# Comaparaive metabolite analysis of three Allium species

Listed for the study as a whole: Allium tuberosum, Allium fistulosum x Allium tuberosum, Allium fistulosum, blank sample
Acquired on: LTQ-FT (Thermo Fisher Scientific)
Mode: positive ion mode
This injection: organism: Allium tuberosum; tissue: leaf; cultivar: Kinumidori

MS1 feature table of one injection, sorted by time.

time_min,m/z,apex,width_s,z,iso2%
28.91,380.036,1.6e4,40,-,-
28.94,242.074,3.0e4,49,-,-
28.97,378.025,2.6e4,150,-,-
29.00,818.913,1.9e4,74,-,-
29.00,1495.679,1.6e4,28,-,-
29.06,643.241,5.4e4,9,-,-
29.06,223.064,3.8e4,48,-,-
29.06,142.097,3.7e4,23,-,-
29.06,242.074,2.9e4,11,-,-
29.06,811.436,2.2e4,105,-,-
29.06,578.812,1.3e4,33,-,-
29.09,236.184,4.3e4,9,-,-
29.09,625.230,1.5e4,9,-,-
29.12,359.747,2.1e4,40,-,-
29.16,810.399,7.2e4,25,-,-
29.16,376.042,4.4e4,68,-,-
29.16,608.071,1.6e4,32,-,-
29.19,282.101,6.5e4,9,-,-
29.21,380.042,1.2e4,12,-,-
29.24,242.074,3.0e4,19,-,-
29.24,382.029,2.1e4,17,-,-
29.24,215.849,1.4e4,18,-,-
29.27,224.012,6.9e4,9,-,-
29.27,377.041,6.2e4,87,-,-
29.27,142.097,4.7e4,15,-,-
29.27,541.280,2.4e4,44,-,-
29.30,558.585,3.7e4,10,-,-
29.30,266.232,3.6e4,74,-,-
29.30,243.071,3.2e4,32,-,-
29.30,390.112,1.3e4,35,-,-
29.33,269.814,2.0e4,19,-,-
29.33,239.212,1.2e4,21,-,-
29.39,224.012,8.4e4,35,-,-
29.41,308.000,1.7e4,33,-,-
29.41,195.088,1.3e4,23,-,-
29.47,347.085,2.2e4,113,-,-
29.50,419.227,4.5e4,7,-,-
29.50,380.036,1.5e4,16,-,-
29.53,379.038,8.3e4,446,1,-
29.53,377.042,5.6e4,12,-,-
29.53,142.097,4.6e4,26,-,-
29.53,242.075,2.3e4,11,-,-
29.53,505.099,1.9e4,28,-,-
29.53,309.997,1.9e4,23,-,-
29.53,359.750,1.8e4,26,-,-
29.56,457.115,6.8e4,9,-,-
29.56,534.052,3.4e4,68,-,-
29.56,1124.681,1.4e4,19,-,-
29.59,224.012,7.7e4,19,-,-
29.59,223.064,4.6e4,40,-,-
29.59,142.097,3.6e4,21,-,-
29.59,243.071,2.7e4,14,-,-
29.59,340.194,2.6e4,7,-,-
29.59,810.845,1.3e4,79,-,-
29.62,609.240,1.2e4,51,-,-
29.65,558.585,3.1e4,16,-,-
29.71,497.029,3.8e4,7,-,-
29.74,810.399,6.9e4,25,-,-
29.77,472.146,3.3e4,7,-,-
29.77,1123.676,2.3e4,68,-,-
29.77,382.029,2.2e4,66,-,-
29.77,609.310,2.1e4,17,-,-
29.80,396.223,6.6e4,10,-,-
29.80,474.148,6.1e4,12,-,-
29.80,469.353,5.9e4,28,-,-
29.80,361.186,5.1e4,10,-,-
29.80,479.121,4.6e4,12,-,-
29.80,672.175,2.9e4,10,-,-
29.80,163.026,1.4e4,11,-,-
29.82,594.125,7.8e4,11,-,-
29.82,163.025,7.6e4,12,-,-
29.82,595.134,6.8e4,11,-,-
29.82,987.469,6.1e4,12,1,-
29.82,487.165,5.2e4,7,-,-
29.82,811.339,2.7e4,9,-,-
29.85,469.964,5.6e4,16,-,-
29.85,1495.672,3.1e4,26,-,-
29.85,474.128,3.1e4,12,-,-
29.85,811.377,2.7e4,79,-,-
29.85,380.023,1.6e4,64,-,-
29.88,589.067,3.4e4,19,-,-
29.91,620.016,3.0e4,16,-,-
29.94,497.029,5.5e4,16,-,-
29.94,610.304,1.7e4,66,-,-
29.97,578.310,2.2e4,36,-,-
30.00,236.184,5.1e4,10,-,-
30.00,142.097,3.9e4,12,-,-
30.06,541.280,2.4e4,24,-,-
30.06,818.411,2.2e4,34,-,-
30.08,533.199,1.9e4,10,-,-
30.08,347.085,1.8e4,9,-,-
30.20,249.206,3.6e4,79,-,-
30.20,142.097,3.5e4,19,-,-
30.20,539.617,2.1e4,24,-,-
30.26,204.051,1.7e4,24,-,-
30.29,376.042,4.2e4,34,-,-
30.29,163.025,3.5e4,14,-,-
30.31,558.919,3.3e4,45,-,-
30.34,142.098,2.2e4,10,-,-
30.37,215.849,1.6e4,26,-,-
30.40,539.622,2.3e4,19,-,-
30.43,515.168,7.6e4,10,-,-
30.43,619.263,6.5e4,9,-,-
30.43,810.875,4.4e4,542,-,-
30.43,243.071,4.1e4,109,-,-
30.45,242.074,3.5e4,36,-,-
30.45,195.088,1.9e4,36,-,-
30.45,480.157,1.3e4,22,-,-
30.48,236.184,5.5e4,12,-,-
30.48,541.281,2.7e4,33,-,-
30.54,812.418,2.6e4,19,-,-
30.54,391.284,2.0e4,51,-,-
30.54,284.097,1.6e4,36,-,-
30.57,382.029,2.0e4,78,-,-
30.60,609.260,6.7e4,160,-,-
30.60,558.585,3.4e4,28,-,-
30.63,224.012,8.3e4,18,-,-
30.63,227.983,1.9e4,39,-,-
30.66,376.042,4.2e4,11,-,-
30.69,500.157,3.2e4,9,-,-
30.69,359.750,2.1e4,66,-,-
30.69,625.276,1.5e4,21,-,-
30.69,239.212,1.5e4,20,-,-
30.69,758.568,1.4e4,14,-,-
30.72,224.185,1.7e4,43,-,-
30.72,269.809,1.5e4,22,-,-
30.72,611.168,1.4e4,22,-,-
30.75,437.238,4.4e4,9,-,-
30.78,223.064,4.9e4,37,-,-
30.78,376.032,2.0e4,84,-,-
30.81,224.012,8.5e4,11,-,-
30.87,142.097,4.3e4,37,-,-
30.87,470.356,1.4e4,22,-,-
30.90,359.742,1.9e4,31,-,-
30.93,378.025,2.3e4,96,1,-
30.93,198.185,1.9e4,20,-,-
31.05,244.191,2.7e4,9,-,-
31.05,608.071,2.2e4,88,-,-
31.08,142.097,3.2e4,20,-,-
31.08,241.071,2.0e4,51,-,-
31.08,380.036,2.0e4,27,-,-
31.08,554.176,1.4e4,41,-,-
31.11,376.042,4.3e4,64,1,-
31.11,419.441,2.9e4,14,-,-
31.11,541.281,2.4e4,31,-,-
31.11,539.631,1.8e4,13,-,-
31.11,539.610,1.8e4,22,-,-
31.11,1495.670,1.4e4,13,-,-
31.14,163.025,1.8e4,22,-,-
31.14,315.089,1.3e4,47,-,-
31.17,223.064,4.7e4,25,-,-
31.17,378.029,1.8e4,50,-,-
31.17,480.157,1.5e4,33,-,-
31.20,236.184,5.4e4,14,-,-
31.20,818.914,1.8e4,54,-,-
31.20,609.310,1.5e4,83,-,-
31.20,625.274,1.5e4,35,-,-
31.20,195.088,1.4e4,115,-,-
31.23,224.012,7.1e4,7,-,-
31.23,224.185,1.5e4,9,-,-
31.23,390.115,1.2e4,22,-,-
31.23,611.168,1.2e4,59,-,-
31.29,488.157,3.2e4,9,-,-
31.29,215.849,1.5e4,18,-,-
31.32,539.627,2.4e4,22,-,-
31.38,566.168,8.4e4,9,1,-
31.38,465.233,5.9e4,7,-,-
31.41,242.074,3.3e4,31,-,-
31.41,378.029,1.6e4,24,-,-
31.48,266.232,2.9e4,31,-,-
31.48,609.069,1.2e4,37,-,-
31.54,872.089,4.2e4,82,-,-
31.54,391.284,1.9e4,51,-,-
31.54,535.052,1.2e4,19,-,-
31.54,811.453,1.2e4,34,-,-
31.57,224.012,8.4e4,9,-,-
31.57,872.491,4.9e4,22,-,-
31.57,359.751,2.1e4,31,-,-
31.57,554.176,1.5e4,36,-,-
31.57,380.036,1.5e4,23,-,-
31.63,872.691,3.2e4,65,-,-
31.63,489.036,1.6e4,48,-,-
31.66,376.032,2.5e4,66,-,-
31.66,316.053,2.3e4,7,-,-
31.66,533.199,2.3e4,7,-,-
31.66,391.108,1.4e4,68,-,-
31.69,236.184,5.3e4,31,-,-
31.69,249.206,4.4e4,35,-,-
31.69,872.892,2.8e4,15,-,-
31.69,315.087,1.5e4,27,-,-
31.72,411.113,7.8e4,7,-,-
31.72,142.097,4.5e4,38,-,-
31.72,1084.031,2.0e4,9,-,-
31.72,811.386,1.9e4,18,-,-
31.72,470.357,1.5e4,45,-,-
31.75,647.163,5.6e4,11,-,-
31.75,227.983,1.4e4,47,-,-
31.75,239.212,1.2e4,14,-,-
31.78,347.085,2.2e4,104,-,-
31.78,269.812,2.2e4,25,-,-
31.81,223.064,5.2e4,31,-,-
31.81,316.092,5.0e4,93,-,-
31.81,283.031,1.8e4,9,-,-
31.84,163.024,3.1e4,9,-,-
31.84,249.206,2.6e4,12,-,-
31.87,872.290,5.1e4,41,-,-
31.87,541.281,2.9e4,31,-,-
31.87,142.098,2.6e4,7,-,-
31.87,758.568,1.5e4,21,-,-
31.87,315.089,1.3e4,20,-,-
31.90,618.184,6.5e4,10,1,-
31.90,236.184,5.3e4,22,-,-
31.90,539.621,2.4e4,69,-,-
31.92,540.265,8.0e4,10,-,-
31.92,623.163,5.8e4,10,-,-
31.92,539.610,2.0e4,20,-,-
31.92,359.743,1.9e4,59,-,-
31.92,394.358,1.6e4,18,-,-
31.95,618.020,5.0e4,10,-,-
31.95,303.976,3.6e4,15,-,-
31.95,523.246,2.9e4,6,-,-
31.95,382.029,2.3e4,102,-,-
31.95,378.029,2.2e4,22,-,-
31.95,380.023,1.6e4,41,-,-
31.98,204.050,8.6e4,10,-,-
31.98,810.399,8.0e4,39,-,-
31.98,223.063,4.0e4,7,-,-
31.98,610.258,1.8e4,25,-,-
32.01,497.029,5.1e4,32,-,-
32.01,419.441,2.1e4,32,-,-
32.01,348.973,1.5e4,27,-,-
32.03,810.950,2.7e4,66,-,-
32.03,359.749,2.2e4,51,-,-
32.03,811.386,1.7e4,24,-,-
32.06,142.097,3.7e4,43,-,-
32.06,283.100,2.4e4,10,-,-
32.06,539.629,2.3e4,17,-,-
32.06,714.551,1.6e4,19,-,-
32.09,488.157,2.9e4,8,-,-
32.12,284.097,1.5e4,12,-,-
32.15,223.064,5.4e4,10,-,-
32.15,264.090,4.0e4,136,-,-
32.20,997.567,2.9e4,49,-,-
32.20,391.284,2.2e4,26,-,-
32.23,249.206,3.0e4,25,-,-
32.23,227.983,1.5e4,28,-,-
32.26,609.310,1.5e4,19,-,-
32.29,236.184,6.3e4,24,-,-
32.29,283.100,2.0e4,47,-,-
32.32,997.818,3.0e4,28,-,-
32.32,627.246,2.0e4,8,-,-
32.34,351.979,3.4e4,10,-,-
32.34,539.613,2.3e4,28,-,-
32.37,211.028,7.6e4,10,-,-
32.37,252.054,3.2e4,10,-,-
32.37,380.036,1.8e4,10,-,-
32.37,578.813,1.7e4,39,-,-
32.37,215.849,1.7e4,17,-,-
32.37,810.844,1.6e4,101,-,-
32.37,641.271,1.4e4,15,-,-
32.37,997.067,1.3e4,10,-,-
32.40,211.028,7.7e4,5,-,-
32.40,223.064,5.5e4,15,-,-
32.40,241.071,1.8e4,48,-,-
32.40,1124.680,1.6e4,57,-,-
32.43,317.090,3.6e4,49,-,-
32.43,359.741,1.8e4,12,-,-
32.43,1101.662,1.6e4,10,-,-
32.46,242.074,3.8e4,58,-,-
32.49,997.317,2.4e4,19,-,-
32.49,535.051,1.3e4,9,-,-
32.52,376.042,5.2e4,54,-,-
32.52,378.029,1.7e4,50,-,-
32.55,266.232,3.0e4,67,-,-
32.55,380.036,1.9e4,42,-,-
32.55,198.185,1.7e4,26,-,-
32.55,579.117,1.3e4,30,-,-
32.58,539.621,1.9e4,39,-,-
32.58,628.197,1.7e4,39,-,-
32.58,391.108,1.7e4,21,-,-
32.61,343.295,8.0e4,9,-,-
32.61,608.071,2.7e4,26,-,-
32.61,554.176,1.5e4,67,-,-
32.61,415.017,1.5e4,34,-,-
32.61,239.212,1.2e4,30,-,-
32.64,249.206,3.4e4,7,-,-
32.64,419.191,2.2e4,16,-,-
32.64,612.289,1.2e4,14,-,-
32.66,470.357,1.6e4,36,-,-
32.70,242.074,3.9e4,21,-,-
32.79,142.097,3.3e4,27,-,-
32.79,559.253,1.4e4,19,-,-
32.82,549.254,2.3e4,10,-,-
32.85,610.259,1.5e4,29,-,-
32.89,962.544,1.9e4,22,-,-
32.89,283.104,1.7e4,55,-,-
32.89,1120.727,1.5e4,41,-,-
32.92,578.311,2.3e4,53,-,-
32.92,1124.678,1.8e4,44,-,-
32.92,609.310,1.7e4,37,-,-
32.99,249.206,3.7e4,84,-,-
32.99,315.089,1.8e4,55,-,-
33.02,211.028,3.8e4,8,-,-
33.02,489.037,1.7e4,8,-,-
33.05,540.947,6.2e4,193,-,-
33.05,351.979,2.5e4,8,-,-
33.05,1028.064,2.0e4,57,-,-
33.05,822.474,1.3e4,8,-,-
33.08,1027.340,5.6e4,12,-,-
33.08,223.064,4.5e4,16,-,-
33.08,610.294,4.1e4,603,-,-
33.08,380.024,1.4e4,33,-,-
33.12,243.072,4.5e4,24,-,-
33.15,1028.342,6.5e4,68,-,-
33.15,505.099,2.8e4,88,-,-
33.15,142.097,2.7e4,16,-,-
33.15,1132.737,1.7e4,27,-,-
33.15,269.809,1.7e4,29,-,-
33.18,1027.564,2.0e4,33,-,-
33.18,1028.845,1.5e4,12,-,-
33.22,1028.593,3.7e4,30,-,-
33.25,810.374,5.6e4,560,-,-
33.25,269.813,2.1e4,37,-,-
33.25,391.284,1.9e4,18,-,-
33.28,315.089,2.0e4,43,-,-
33.31,241.070,1.7e4,16,-,-
33.31,242.077,1.4e4,16,-,-
33.35,264.090,3.8e4,54,-,-
33.38,359.747,2.2e4,63,-,-
33.38,309.998,2.2e4,69,-,-
33.38,822.274,1.4e4,25,-,-
33.41,142.097,2.9e4,10,-,-
33.44,609.261,6.7e4,47,-,-
33.44,242.077,1.7e4,19,-,-
33.44,810.466,1.5e4,19,-,-
33.48,223.064,6.1e4,23,-,-
33.48,242.074,4.5e4,76,-,-
33.48,241.070,2.1e4,32,-,-
33.51,1027.815,2.4e4,33,-,-
33.51,611.168,1.6e4,68,-,-
33.54,376.022,1.2e4,25,-,-
33.57,1021.796,2.7e4,16,-,-
33.57,1345.088,2.4e4,14,-,-
33.57,415.018,2.0e4,72,-,-
33.57,1343.748,1.6e4,23,3,-
33.57,198.185,1.5e4,25,-,-
33.64,142.097,3.7e4,25,-,-
33.64,539.619,2.5e4,10,-,-
33.64,833.258,2.3e4,12,-,-
33.64,215.848,1.7e4,14,-,-
33.67,848.648,4.7e4,23,-,-
33.67,1059.806,4.4e4,21,2,-
33.67,609.240,2.0e4,16,-,-
33.67,378.028,1.7e4,36,-,-
33.67,1022.298,1.3e4,14,-,-
33.67,759.574,1.2e4,19,-,-
33.70,848.247,8.0e4,19,-,-
33.70,848.047,6.9e4,23,-,-
33.70,1060.057,5.4e4,21,-,-
33.70,1344.753,3.6e4,25,-,-
33.74,1046.327,7.9e4,24,2,-
33.74,847.846,5.3e4,21,1,-
33.74,810.449,2.6e4,323,-,-
33.74,1060.559,2.5e4,12,-,-
33.74,818.915,2.2e4,35,-,-
33.74,609.070,1.9e4,72,-,-
33.74,1027.562,1.5e4,27,-,-
33.77,848.448,7.2e4,23,-,-
33.77,1046.077,3.7e4,19,-,-
33.77,283.100,2.8e4,141,-,-
33.77,1394.436,2.7e4,17,3,-
33.77,1046.550,2.6e4,15,-,-
33.77,1046.298,1.9e4,13,2,-
33.77,1395.046,1.9e4,24,-,-
33.77,297.082,1.6e4,45,-,-
33.77,236.178,1.2e4,18,-,-
33.80,541.281,2.9e4,31,-,-
33.87,223.064,4.7e4,13,-,-
33.87,848.030,1.9e4,11,-,-
33.87,1120.730,1.3e4,28,-,-
33.89,325.042,8.2e4,12,-,-
33.89,463.130,6.9e4,102,-,-
33.89,243.071,5.1e4,50,-,-
33.89,933.315,3.4e4,10,-,-
33.89,327.038,2.1e4,8,-,-
33.89,714.552,1.5e4,39,-,-
33.92,342.068,3.1e4,8,-,-
33.92,465.993,2.7e4,8,-,-
33.95,539.623,2.3e4,36,-,-
33.95,1124.681,1.9e4,41,-,-
33.98,391.284,1.6e4,50,-,-
33.98,1101.665,1.4e4,14,-,-
34.01,382.029,2.9e4,21,-,-
34.01,535.052,2.2e4,102,-,-
34.04,810.467,1.3e4,25,-,-
34.07,243.071,4.7e4,18,-,-
34.07,142.097,2.9e4,20,-,-
34.07,419.191,1.7e4,16,-,-
34.13,1132.736,1.8e4,20,-,-
34.16,537.149,3.1e4,52,-,-
